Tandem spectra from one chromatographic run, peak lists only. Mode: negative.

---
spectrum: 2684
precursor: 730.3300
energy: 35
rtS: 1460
Mz: [431.2430,460.3037,485.3090,513.4483,557.3887,585.2880,598.3315,601.4325,614.3060,615.3065,624.4241,629.4878,642.4326,668.3774,686.3483,700.3810,711.2816,712.4698]
abundance: [1.02,1.33,1.19,1.45,3.97,2.15,3.67,4.74,6.45,2.19,3.51,3.58,27.03,8.56,100.00,1.87,4.28,13.96]

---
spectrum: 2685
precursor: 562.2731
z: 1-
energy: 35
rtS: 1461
Mz: [232.9440,281.3258,298.0600,343.2201,343.8705,397.2786,428.2489,432.4584,454.1253,455.0388,471.2698,472.3563,481.2844,482.2268,483.3218,501.4358,504.8735,512.6044,513.3737,514.3412,516.2774,517.7234,525.0347,526.2875,531.5413,532.5247,543.3073,544.3598]
abundance: [1.86,2.26,1.88,100.00,1.47,16.41,1.47,1.81,4.41,1.35,5.63,10.39,20.97,7.46,1.93,5.05,1.47,1.89,3.45,2.29,16.61,2.37,2.77,21.24,5.24,1.40,54.10,15.89]

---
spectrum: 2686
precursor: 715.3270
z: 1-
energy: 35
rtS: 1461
Mz: [339.2976,355.3026,357.2990,358.3255,369.2986,436.3083,449.1534,454.2704,467.3106,472.4339,568.3466,582.3509,583.5637,585.5808,586.3935,600.2786,670.7811,671.4715,679.3998,680.3531,696.8060,697.4565,698.3691]
abundance: [5.66,1.20,4.20,1.02,3.31,2.45,1.22,28.27,1.12,1.08,2.90,5.47,1.51,1.29,1.83,4.46,1.47,5.22,14.67,2.64,12.68,100.00,13.62]

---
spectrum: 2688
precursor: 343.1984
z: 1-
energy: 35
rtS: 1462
Mz: [112.9943,113.8667,130.9330,228.2328,299.2714,325.2631]
abundance: [3.60,7.92,16.44,100.00,3.18,42.24]

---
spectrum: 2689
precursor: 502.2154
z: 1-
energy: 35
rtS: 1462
Mz: [223.2570,242.2131,368.2734,369.2814,386.3245,387.2488,440.3093,457.2412,458.3674,466.2688,484.2575]
abundance: [1.28,3.05,9.59,32.32,29.76,100.00,3.32,1.59,1.15,1.26,90.19]

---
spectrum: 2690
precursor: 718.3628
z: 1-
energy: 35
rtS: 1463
Mz: [227.9480,245.0844,257.1100,315.2503,354.3463,358.7999,359.4083,372.3839,380.1976,398.2700,416.3479,424.2494,456.3806,460.3907,527.1888,545.4927,570.4537,571.4503,589.4238,630.4861,656.4770,673.3112,674.4345,681.4545,682.5154,699.4752,700.4995,708.7047]
abundance: [1.51,1.73,2.03,2.21,8.42,3.70,9.86,2.23,1.80,10.46,10.85,3.16,1.63,14.72,6.05,19.23,1.84,5.62,100.00,2.09,18.46,3.18,66.41,2.26,1.84,11.98,35.69,3.80]

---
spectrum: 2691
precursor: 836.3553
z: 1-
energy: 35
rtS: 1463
Mz: [297.1335,393.3517,411.2942,440.3904,499.4083,538.3901,560.4736,561.5206,579.2731,591.3044,609.3581,611.3566,655.4218,656.3352,673.5712,689.5083,707.3412,720.6389,738.4633,791.4641,792.4367,817.4770,818.4196,819.3603]
abundance: [9.91,6.25,26.15,5.35,10.93,8.25,2.42,1.77,11.10,4.36,69.43,2.16,2.55,1.12,1.48,1.29,1.12,1.25,100.00,5.80,1.16,8.23,4.34,1.27]

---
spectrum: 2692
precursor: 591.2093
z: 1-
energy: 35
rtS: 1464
Mz: [427.3223,444.2020,462.2509,476.4236,556.2444,573.2575,574.2254]
abundance: [2.42,6.21,3.74,2.38,30.08,100.00,2.32]

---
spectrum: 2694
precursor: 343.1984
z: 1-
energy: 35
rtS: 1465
Mz: [112.9742,113.9253,130.9197,228.2238,299.3351,325.2862]
abundance: [3.16,8.92,17.65,100.00,1.75,43.68]

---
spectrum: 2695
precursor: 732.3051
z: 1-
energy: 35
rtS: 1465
Mz: [369.2515,387.3728,449.2630,467.2523,670.3722,687.4722,688.4522,696.3802,714.3245]
abundance: [6.83,1.17,1.74,9.88,1.01,3.84,1.09,4.74,100.00]

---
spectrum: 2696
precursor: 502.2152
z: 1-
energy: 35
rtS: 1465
Mz: [223.2274,241.2986,242.1531,351.3725,368.3698,369.2811,386.3192,387.2935,440.3017,457.3860,466.2873,484.2686]
abundance: [1.99,1.37,2.23,1.14,14.23,33.06,28.32,100.00,4.09,1.24,1.29,87.11]

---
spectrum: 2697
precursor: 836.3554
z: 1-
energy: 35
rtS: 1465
Mz: [256.1459,297.2119,393.3633,411.2411,440.3459,499.3253,538.3203,561.3482,579.4035,591.4214,609.3419,611.3447,655.3461,656.5928,720.2962,738.3912,790.4421,791.4806,792.3519,817.5493,818.5768,819.4967]
abundance: [1.37,10.27,4.12,29.57,6.38,11.57,9.70,1.43,12.15,3.59,67.82,2.22,3.01,1.37,1.18,100.00,1.26,3.31,1.03,3.61,1.09,2.57]

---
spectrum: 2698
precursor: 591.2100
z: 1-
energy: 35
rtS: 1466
Mz: [427.3483,444.3194,462.3710,476.2950,556.3655,573.2681,574.3461]
abundance: [2.60,7.17,3.30,3.13,31.74,100.00,2.34]

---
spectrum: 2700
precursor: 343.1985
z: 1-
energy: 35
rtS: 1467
Mz: [113.0085,113.9787,131.0156,228.1730,325.2002]
abundance: [3.25,9.08,19.53,100.00,47.95]

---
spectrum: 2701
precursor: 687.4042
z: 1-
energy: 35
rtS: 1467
Mz: [228.2406,325.1291,343.3349,599.5167,642.4930,643.3698,668.2354]
abundance: [5.91,1.55,100.00,1.01,5.25,3.08,1.48]

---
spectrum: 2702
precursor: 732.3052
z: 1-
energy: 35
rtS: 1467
Mz: [369.3318,387.3699,449.3416,467.3630,687.4047,688.3946,696.4294,714.3565]
abundance: [5.59,1.50,1.70,9.80,2.60,1.12,4.54,100.00]

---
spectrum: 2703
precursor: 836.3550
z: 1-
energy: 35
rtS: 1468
Mz: [256.0264,297.2673,393.2730,408.1611,411.2623,440.2935,499.3831,538.3224,561.5727,579.2576,591.3409,609.3181,611.4188,612.5566,655.4081,689.4171,738.4212,791.3989,792.3068,817.4824,818.3445]
abundance: [1.42,9.99,4.07,1.05,33.06,5.67,14.51,6.77,1.31,9.45,5.59,76.37,2.40,1.15,3.15,2.11,100.00,5.40,1.13,3.09,2.27]

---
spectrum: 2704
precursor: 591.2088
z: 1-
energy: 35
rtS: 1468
Mz: [427.3003,444.3016,462.2662,476.3292,556.2502,573.2896,574.1949]
abundance: [2.45,7.05,3.26,2.48,31.30,100.00,2.41]

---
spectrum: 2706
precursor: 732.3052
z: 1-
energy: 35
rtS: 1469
Mz: [369.3455,387.2641,449.2735,467.2557,670.3521,687.4291,696.3226,714.3611]
abundance: [5.38,1.19,1.63,8.44,1.32,1.38,4.65,100.00]

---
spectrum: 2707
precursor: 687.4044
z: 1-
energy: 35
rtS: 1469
Mz: [228.2134,325.2574,343.3210,589.3233,597.2445,598.4944,625.1310,642.4312,656.8956,657.6653,669.2913,677.4291]
abundance: [3.34,1.85,100.00,2.25,1.99,2.44,2.28,7.21,1.16,2.07,3.67,1.08]

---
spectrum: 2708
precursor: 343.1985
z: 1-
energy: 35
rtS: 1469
Mz: [112.9643,113.9568,130.9865,132.0312,228.2212,229.2897,299.2838,325.2360,326.2855]
abundance: [3.00,9.11,16.87,1.11,100.00,13.93,1.78,44.46,8.45]

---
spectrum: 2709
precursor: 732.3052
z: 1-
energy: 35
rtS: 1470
Mz: [369.2635,370.3318,387.3919,449.2998,467.2963,468.3967,696.3791,697.3093,714.4078,715.4207]
abundance: [6.23,1.56,1.47,1.42,8.36,2.91,5.39,1.87,100.00,35.74]

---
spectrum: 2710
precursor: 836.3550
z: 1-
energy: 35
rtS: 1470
Mz: [256.2257,297.2272,298.2478,393.3918,394.3699,411.3395,412.2985,440.2861,441.4658,499.3616,500.4735,538.3190,579.3359,580.4088,591.3744,592.3625,609.3785,610.4325,656.5778,689.3975,707.3194,738.3696,739.4189,792.5197,818.6336,819.4968]
abundance: [1.19,11.19,1.75,4.36,1.59,30.83,8.77,6.75,1.03,12.05,1.21,12.79,13.66,3.44,4.39,3.05,82.18,20.86,1.22,1.18,1.45,100.00,37.62,1.56,2.03,2.10]

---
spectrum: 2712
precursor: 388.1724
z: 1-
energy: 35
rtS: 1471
Mz: [127.9867,146.0234,223.0007,239.0789,241.1108,259.1280,326.2199,344.1413,352.0827,370.2176]
abundance: [29.76,16.02,1.80,9.88,21.90,27.15,1.11,1.45,3.10,100.00]

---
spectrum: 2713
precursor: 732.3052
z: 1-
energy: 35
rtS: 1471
Mz: [369.2269,387.3585,449.2375,467.2705,468.2671,696.3041,697.3832,714.3660,715.3303]
abundance: [5.45,1.93,1.15,9.72,1.77,5.02,1.48,100.00,34.57]

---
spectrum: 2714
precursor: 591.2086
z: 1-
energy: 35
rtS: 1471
Mz: [427.2758,444.2618,445.2832,462.3639,476.3199,556.2708,557.3698,573.3140,574.2756]
abundance: [2.29,6.43,1.22,3.37,3.11,22.62,8.44,100.00,26.46]

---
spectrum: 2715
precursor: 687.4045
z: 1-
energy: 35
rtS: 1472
Mz: [228.2185,245.1488,256.2941,343.2460,430.0984,527.0874,558.5002,579.1179,582.5168,585.3632,589.3928,597.2493,598.5117,599.2509,624.3212,626.6868,637.5500,642.2609,643.5115,644.5790,651.4058,657.5620,669.3308,678.0191]
abundance: [4.36,1.07,1.04,100.00,2.99,2.31,2.34,4.40,2.69,2.32,9.33,6.52,8.31,1.65,2.14,2.03,1.26,8.20,6.55,1.59,2.90,1.48,13.53,2.60]

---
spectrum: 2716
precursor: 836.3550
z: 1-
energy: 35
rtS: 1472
Mz: [256.2692,297.1826,393.3416,394.4012,411.2504,412.3692,440.2234,499.4042,500.4219,538.2372,539.3336,579.3766,580.3832,591.4355,592.4669,609.3453,610.3031,612.2733,689.4606,690.5162,720.4670,738.4039,739.4860,792.2969,818.6933,819.4943]
abundance: [1.03,9.92,4.24,1.21,30.93,7.76,6.56,10.28,1.58,9.99,1.70,10.84,2.61,4.04,1.42,75.93,22.02,1.00,2.00,1.03,1.22,100.00,31.91,1.58,2.26,1.31]

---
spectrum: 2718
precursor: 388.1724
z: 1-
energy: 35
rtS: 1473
Mz: [127.9966,146.0005,239.0776,241.1637,259.1753,326.2853,352.2567,370.1850]
abundance: [29.83,11.29,9.67,21.31,22.58,1.51,1.96,100.00]

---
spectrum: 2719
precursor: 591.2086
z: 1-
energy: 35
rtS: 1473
Mz: [427.3141,444.2596,445.2782,462.1984,476.2219,556.2941,557.3588,573.3063,574.2787]
abundance: [1.80,6.17,1.28,3.82,3.41,21.24,7.49,100.00,22.90]

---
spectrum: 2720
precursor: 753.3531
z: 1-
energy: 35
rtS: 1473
Mz: [324.2805,402.2473,435.3260,492.4240,504.4181,522.3524,540.3549,549.3792,550.3299,567.3973,598.3376,602.3141,606.3840,610.4106,616.4352,620.3991,636.3494,637.3846,654.4141,688.5073,705.4490,706.4193,717.3847,718.4007,723.4516,734.2796,735.3928,736.4344]
abundance: [3.87,2.24,24.60,10.11,7.78,22.80,35.23,8.22,3.00,2.41,5.72,2.91,4.20,2.38,3.40,5.79,2.87,4.20,3.47,2.64,26.17,6.31,7.42,7.68,38.70,5.11,100.00,54.39]

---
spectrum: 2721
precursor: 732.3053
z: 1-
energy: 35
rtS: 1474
Mz: [369.3173,370.3571,387.3318,449.3310,467.2876,468.3284,485.2543,696.2902,697.3429,714.3541,715.3397]
abundance: [5.24,1.33,1.61,1.15,9.38,2.86,1.05,4.70,1.95,100.00,32.79]

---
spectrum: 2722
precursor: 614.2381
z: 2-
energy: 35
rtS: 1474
Mz: [481.2037,484.2393,485.2919,512.3851,556.3618,565.4707,578.2636,595.2663,596.3035,1131.5010,1132.5343,1149.5500,1150.5452]
abundance: [3.65,3.82,2.00,2.47,1.89,100.00,2.26,7.63,3.26,15.55,4.23,17.36,2.98]

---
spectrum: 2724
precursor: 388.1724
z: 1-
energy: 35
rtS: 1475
Mz: [128.0105,145.9658,239.0397,241.0960,259.2017,326.3258,344.2725,352.2797,370.2001]
abundance: [30.79,12.01,10.61,22.13,23.80,1.27,1.13,3.23,100.00]

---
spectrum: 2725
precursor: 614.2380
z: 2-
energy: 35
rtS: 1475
Mz: [481.2416,484.2059,512.3250,565.4443,578.2875,595.2714,596.4157,605.3743,1131.4818,1132.4556,1149.5612,1150.5819]
abundance: [2.33,2.14,2.04,100.00,1.62,4.74,3.24,1.49,14.36,4.13,16.46,4.28]

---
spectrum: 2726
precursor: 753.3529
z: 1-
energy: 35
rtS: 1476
Mz: [291.1512,324.2482,402.1677,420.3484,435.3066,492.2871,504.3483,522.2959,540.4072,549.2977,550.3322,567.3227,598.3680,602.2309,610.4351,620.3253,636.3790,637.3315,654.4302,655.5402,705.3798,706.4487,717.4315,718.4631,723.4624,734.2751,735.3798,736.4683]
abundance: [2.64,2.68,2.08,2.57,21.22,9.92,4.88,20.58,30.42,9.20,2.79,2.31,4.93,2.21,3.98,2.85,2.40,2.47,4.48,3.45,19.78,8.76,5.26,9.67,35.30,5.22,100.00,49.56]

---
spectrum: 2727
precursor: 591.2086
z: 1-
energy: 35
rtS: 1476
Mz: [427.2557,444.2240,445.3636,462.2604,476.2927,556.2513,557.3633,573.2624,574.3735]
abundance: [1.98,5.87,1.19,3.82,2.68,23.74,6.57,100.00,23.41]

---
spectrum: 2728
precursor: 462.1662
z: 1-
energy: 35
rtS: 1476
Mz: [330.2322,427.2204,444.2126]
abundance: [1.36,39.94,100.00]

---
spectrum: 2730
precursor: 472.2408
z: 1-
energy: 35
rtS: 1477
Mz: [321.2686,339.2915,340.2811,357.3120,411.3086,436.3437,454.2842,455.2673]
abundance: [1.14,29.91,7.63,39.72,2.62,5.19,100.00,13.50]

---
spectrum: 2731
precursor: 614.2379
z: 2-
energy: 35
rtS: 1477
Mz: [481.3815,512.3000,556.4978,565.4529,595.2485,596.3876,1131.5125,1132.4598,1149.5349,1150.6217]
abundance: [1.76,3.31,1.83,100.00,3.83,2.55,15.99,4.35,15.91,4.34]

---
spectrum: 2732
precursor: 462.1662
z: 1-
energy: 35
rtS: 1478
Mz: [427.2218,444.1686]
abundance: [35.52,100.00]

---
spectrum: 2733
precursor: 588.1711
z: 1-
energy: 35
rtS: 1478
Mz: [197.0852,215.0666,256.1989,274.1799,292.1772,299.2087,325.0988,331.1196,343.1426,361.0796,446.5325,471.2930,472.1349,490.2282,497.3045,508.3309,570.3607]
abundance: [2.05,4.33,1.10,2.70,38.31,5.69,1.98,2.57,39.26,10.61,1.02,1.10,6.70,100.00,2.25,1.18,3.39]

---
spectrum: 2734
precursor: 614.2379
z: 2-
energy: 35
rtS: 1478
Mz: [512.2892,556.4769,565.5400,566.5715,596.3034,597.2899,1131.5120,1132.5518,1149.5369,1150.5508]
abundance: [2.37,1.65,100.00,2.80,1.31,1.32,13.72,7.40,14.15,9.24]

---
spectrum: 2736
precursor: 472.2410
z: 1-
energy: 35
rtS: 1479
Mz: [227.1556,339.2867,340.3137,357.2740,410.7007,411.3255,436.2581,454.3004,455.2221]
abundance: [1.33,26.78,7.09,40.70,1.34,1.98,5.56,100.00,10.91]

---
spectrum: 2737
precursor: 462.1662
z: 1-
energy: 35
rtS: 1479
Mz: [330.2788,427.2041,444.2110]
abundance: [1.60,35.96,100.00]

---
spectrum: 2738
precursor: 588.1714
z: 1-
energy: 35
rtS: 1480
Mz: [197.1330,215.0662,274.2002,292.2200,299.2813,325.1795,331.0717,343.1501,361.1522,460.2373,471.4462,472.1309,490.2182,497.4530,508.4203,569.2312,570.3652]
abundance: [2.90,3.25,1.99,36.52,3.65,2.04,2.03,39.26,10.83,1.03,1.15,4.89,100.00,1.95,1.93,1.12,1.99]

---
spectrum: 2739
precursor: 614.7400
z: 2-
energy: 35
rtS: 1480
Mz: [512.4100,556.6352,565.5478,566.4092,596.2432,597.3089,1131.5446,1132.5192,1149.5771,1150.6079]
abundance: [2.71,2.79,100.00,2.52,2.03,1.29,15.17,6.21,14.43,7.12]

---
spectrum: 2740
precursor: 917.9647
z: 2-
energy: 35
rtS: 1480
Mz: [354.3727,451.3516,469.3775,576.4283,742.6052,752.9437,786.4776,801.3510,803.6586,813.6147,844.5930,853.5510,857.0126,865.1187,866.0795,866.6916,869.5096,878.0966,883.6002,887.0306,887.8179,900.4547,901.6225,1144.6362,1506.8856,1609.6871,1662.8552,1689.8397]
abundance: [3.97,1.40,3.14,1.36,1.52,1.30,2.64,1.48,9.30,4.86,1.31,5.03,3.87,3.81,16.89,1.44,1.65,100.00,1.31,6.23,1.24,30.22,9.11,1.19,1.76,1.25,9.69,1.36]

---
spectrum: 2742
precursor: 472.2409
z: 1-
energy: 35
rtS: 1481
Mz: [321.3883,339.2854,340.3550,357.2944,411.3503,436.3090,454.2753,455.3398]
abundance: [1.07,26.68,7.07,39.38,2.00,5.54,100.00,11.04]

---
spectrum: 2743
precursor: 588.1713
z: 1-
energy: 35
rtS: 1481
Mz: [197.1068,214.9863,274.2361,292.2802,299.2081,325.0940,331.1281,343.2061,361.1448,458.8109,459.9987,472.0330,490.2335,497.3657,498.2532,508.3329,570.3331]
abundance: [1.79,2.86,3.08,39.94,4.66,3.69,1.80,39.75,12.70,1.16,1.55,4.86,100.00,1.93,1.27,2.32,2.79]

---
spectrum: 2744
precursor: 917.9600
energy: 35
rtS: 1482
Mz: [336.2614,354.3612,451.1846,469.3479,482.4389,576.4800,672.4458,742.4710,749.5750,752.9556,785.5525,786.4418,789.5817,803.6411,804.7222,813.6651,822.5259,853.5239,854.1589,857.1385,865.0438,866.1995,869.3775,878.1279,883.5743,887.0382,900.5237,901.5386]
abundance: [3.52,11.90,5.00,8.35,1.71,3.45,1.60,4.65,1.61,1.31,1.42,8.53,1.81,25.05,1.89,5.55,1.52,3.52,1.52,5.27,3.12,21.94,1.46,100.00,2.75,9.89,76.32,28.96]

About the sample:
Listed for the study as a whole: food metagenome, blank sample
Mass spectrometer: LTQ-FT (Thermo Fisher Scientific)
This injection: organism: food metagenome; food: Cheeses (processed)
Dataset: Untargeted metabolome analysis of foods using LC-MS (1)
